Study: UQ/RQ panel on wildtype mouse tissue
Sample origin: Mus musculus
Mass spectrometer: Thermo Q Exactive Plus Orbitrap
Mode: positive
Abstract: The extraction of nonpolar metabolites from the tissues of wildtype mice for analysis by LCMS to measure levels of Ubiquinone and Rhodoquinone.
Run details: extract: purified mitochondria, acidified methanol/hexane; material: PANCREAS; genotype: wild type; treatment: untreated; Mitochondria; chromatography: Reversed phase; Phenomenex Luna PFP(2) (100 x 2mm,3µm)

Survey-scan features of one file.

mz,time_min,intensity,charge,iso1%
792.724,6.05,2.6e4,1,47
760.458,6.05,2.4e4,1,66
785.589,6.06,2.7e4,-,-
737.552,6.07,3.8e4,-,-
642.511,6.07,3.4e4,1,44
780.551,6.07,3.2e4,1,48
892.669,6.07,2.3e4,-,-
611.619,6.08,4.1e4,-,-
810.704,6.10,2.3e4,1,41
752.649,6.12,4.0e4,1,63
750.520,6.13,2.3e4,-,-
804.555,6.16,2.8e4,-,-
774.433,6.17,2.2e4,-,-
780.558,6.18,3.0e4,-,-
922.747,6.19,2.8e4,-,-
835.573,6.19,2.6e4,-,-
882.727,6.21,6.8e4,1,29
645.499,6.21,2.5e4,-,-
793.590,6.21,2.4e4,-,-
879.601,6.21,2.3e4,-,-
601.470,6.21,2.3e4,-,-
908.757,6.23,2.4e4,-,-
611.617,6.28,3.0e4,-,-
810.563,6.30,3.6e4,-,-
635.465,6.31,3.3e4,-,-
792.564,6.32,3.5e4,-,-
876.661,6.32,3.1e4,-,-
922.786,6.33,2.7e4,1,87
686.544,6.34,2.8e4,1,54
924.797,6.34,2.7e4,-,-
895.723,6.34,2.6e4,-,-
793.594,6.37,2.5e4,-,-
780.549,6.37,2.4e4,-,-
771.647,6.38,3.6e4,1,73
734.744,6.39,4.2e4,1,65
926.820,6.40,3.3e4,-,-
901.812,6.40,2.4e4,-,-
714.590,6.41,5.0e4,1,43
739.700,6.41,3.4e4,1,34
922.723,6.41,2.4e4,-,-
